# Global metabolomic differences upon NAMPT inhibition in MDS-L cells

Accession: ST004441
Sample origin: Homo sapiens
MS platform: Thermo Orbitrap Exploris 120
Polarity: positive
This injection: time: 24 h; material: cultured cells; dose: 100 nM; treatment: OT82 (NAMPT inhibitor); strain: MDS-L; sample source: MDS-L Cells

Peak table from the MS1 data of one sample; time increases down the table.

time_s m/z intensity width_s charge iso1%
136 783.571 1.2e5 9 - -
136 386.209 1.0e5 1 - -
136 371.277 5.3e4 2 - -
136 299.258 5.2e4 2 - -
136 744.554 4.6e4 5 1 42
136 752.559 4.5e4 6 - -
136 361.233 4.3e4 2 - -
136 291.193 4.1e4 3 - -
136 89.008 3.8e4 3 - -
136 362.853 3.5e4 4 - -
136 420.764 3.4e4 4 - -
136 237.185 3.3e4 2 - -
136 200.001 3.3e4 5 - -
136 281.247 3.2e4 2 - -
136 717.950 2.8e4 1 - -
136 328.218 2.7e4 4 - -
136 450.217 2.0e5 2 1 20
136 427.141 1.4e5 1 - -
136 193.122 1.2e5 2 - -
136 149.060 8.2e4 1 - -
136 429.138 5.1e4 1 - -
136 422.186 4.8e4 1 - -
136 774.542 3.7e4 4 - -
136 767.542 3.1e4 5 - -
136 321.240 3.0e4 6 - -
136 693.459 2.7e4 1 - -
136 132.035 2.5e4 6 - -
136 209.154 1.6e5 2 - -
136 685.436 1.2e5 6 1 48
136 182.009 1.1e5 2 - -
136 199.169 7.2e4 2 - -
136 680.481 5.8e4 4 1 47
136 323.123 5.5e4 1 - -
136 851.558 2.9e4 8 - -
136 722.512 2.7e4 8 - -
137 663.454 5.1e4 6 - -
137 416.374 4.2e4 4 - -
137 512.416 2.6e4 5 - -
137 83.060 3.8e5 1 - -
137 113.071 3.7e5 1 - -
137 502.317 1.4e5 1 1 33
137 808.584 1.2e5 11 1 49
137 480.244 3.1e4 1 - -
137 473.345 2.9e4 4 - -
137 649.432 2.8e4 1 - -
137 244.227 2.7e4 2 - -
137 424.363 2.6e4 3 - -
137 284.331 2.3e5 5 1 23
137 708.512 2.2e5 7 - -
137 570.238 9.1e4 1 1 25
137 547.163 3.7e4 1 - -
137 314.269 3.3e4 8 - -
137 281.165 3.2e4 2 - -
137 213.142 2.9e4 7 - -
137 444.274 7.2e4 2 1 31
137 385.293 3.2e4 4 - -
137 250.178 3.1e4 8 - -
137 605.406 2.8e4 1 - -
138 163.098 7.2e4 3 - -
138 161.082 4.1e4 3 - -
138 316.248 3.4e4 4 - -
138 583.393 3.0e4 1 - -
138 585.871 2.9e4 1 - -
138 646.474 2.6e4 1 - -
138 99.055 3.3e5 1 - -
138 83.061 3.2e5 1 - -
138 321.204 1.9e5 3 1 17
138 444.251 1.4e5 2 1 31
138 421.175 6.8e4 1 - -
138 344.280 5.9e4 2 - -
138 153.113 5.2e4 2 - -
138 548.291 4.3e4 2 - -
138 602.448 3.8e4 2 - -
138 563.857 3.5e4 1 2 59
138 354.285 2.6e4 1 - -
138 358.368 1.8e5 3 1 22
138 327.214 1.2e5 7 - -
138 263.128 5.0e4 2 - -
138 350.290 3.7e4 6 - -
138 421.199 3.6e4 3 - -
138 561.380 3.4e4 1 - -
138 356.280 3.0e4 3 - -
138 710.519 2.7e4 4 - -
139 478.236 4.7e5 1 1 30
139 430.259 4.2e5 1 1 30
139 407.183 3.9e5 2 1 25
139 251.128 1.1e5 2 1 15
139 455.160 1.0e5 1 1 23
139 450.204 6.8e4 1 - -
139 433.178 6.1e4 1 - -
139 558.422 6.0e4 2 - -
139 449.294 5.9e4 7 - -
139 541.844 4.7e4 1 2 38
139 539.367 4.5e4 1 - -
139 178.068 4.5e4 2 - -
139 423.157 4.3e4 1 - -
139 333.204 4.1e4 4 - -
139 116.107 2.8e4 8 - -
139 342.337 2.3e5 4 1 25
139 517.353 4.6e4 1 - -
139 519.831 4.6e4 2 - -
139 140.068 4.5e4 8 - -
139 297.242 3.3e4 7 - -
139 159.969 8.6e4 4 - -
139 342.300 7.8e4 2 - -
139 514.395 7.2e4 2 1 30
139 319.224 7.1e4 3 - -
139 497.818 4.5e4 2 - -
139 495.340 4.3e4 1 2 41
139 519.351 3.8e4 2 1 47
140 419.183 2.9e5 2 1 27
140 414.228 2.4e5 2 1 23
140 709.516 1.0e5 7 - -
140 397.201 8.3e4 2 - -
140 470.369 7.6e4 2 - -
140 475.324 4.1e4 2 - -
140 440.243 2.9e4 2 - -
140 431.298 8.0e4 2 - -
140 426.343 5.4e4 2 - -
140 475.805 4.1e4 1 2 42
140 473.327 2.8e4 2 - -
140 209.154 1.4e5 2 - -
140 194.154 3.5e4 9 - -
140 124.087 4.6e5 2 1 6
140 113.071 4.4e5 2 - -
140 83.061 3.8e5 1 - -
140 99.055 2.8e5 1 - -
140 368.352 1.9e5 3 - -
140 128.118 1.9e5 1 - -
140 87.092 1.6e5 1 - -
140 126.103 1.4e5 1 - -
140 358.295 1.4e5 2 - -
140 101.071 1.1e5 1 - -
140 387.272 1.1e5 2 1 28
140 111.092 9.8e4 2 - -
140 110.071 8.0e4 1 - -
140 97.076 7.6e4 2 - -
140 112.087 5.7e4 2 - -
140 382.316 5.2e4 2 - -
140 408.362 4.9e4 2 - -
140 453.792 4.7e4 1 - -
140 153.113 4.7e4 1 - -
140 95.061 4.4e4 2 - -
140 101.035 3.8e4 1 - -
140 125.071 3.5e4 2 - -
140 149.082 2.9e4 1 - -
140 685.204 2.8e4 4 - -
141 343.246 1.5e5 2 1 15
141 338.290 5.1e4 2 - -
141 243.135 3.9e4 1 - -
141 366.322 3.9e4 1 - -
141 427.221 2.6e4 7 - -
141 309.326 1.4e5 4 1 21
141 299.219 1.4e5 2 1 17
141 322.295 6.7e4 2 - -
141 384.229 5.8e4 1 - -
141 277.237 4.8e4 2 - -
141 340.261 3.4e5 2 1 18
141 98.984 3.2e5 1 - -
141 155.047 2.8e5 1 - -
141 533.337 2.0e5 1 - -
141 555.319 1.8e5 1 - -
141 241.177 1.1e5 2 - -
141 235.169 6.5e4 2 - -
141 346.214 6.3e4 1 - -
141 310.214 6.3e4 1 - -
141 98.983 6.2e4 2 - -
141 131.904 5.5e4 95 - -
141 357.141 5.4e4 1 - -
141 219.196 5.3e4 1 - -
141 68.993 4.2e4 2 - -
141 307.165 3.5e4 1 - -
141 311.198 1.0e5 2 - -
141 130.905 5.9e4 2 - -
141 558.857 2.9e4 4 - -
142 333.180 7.1e4 2 - -
142 90.008 4.5e4 3 - -
142 576.845 3.1e4 7 - -
142 204.138 4.8e4 1 - -
142 471.294 3.0e5 1 1 19
142 449.312 1.5e5 1 - -
142 664.463 3.8e4 2 - -
142 704.212 3.5e4 4 - -
142 66.034 3.4e4 7 - -
142 135.907 2.9e4 2 - -
142 189.070 2.9e4 5 - -
143 365.135 3.5e5 2 1 20
143 430.389 3.2e5 4 - -
143 440.421 2.1e5 1 - -
143 707.169 2.0e5 4 - -
143 330.264 1.1e5 3 - -
143 428.373 9.7e4 6 - -
143 268.300 8.8e4 4 - -
143 91.055 8.2e4 3 - -
143 82.048 8.1e4 86 - -
143 494.370 7.4e4 1 - -
143 754.718 6.9e4 1 - -
143 508.857 5.9e4 10 - -
143 90.216 5.4e4 3 - -
143 393.310 4.5e4 3 - -
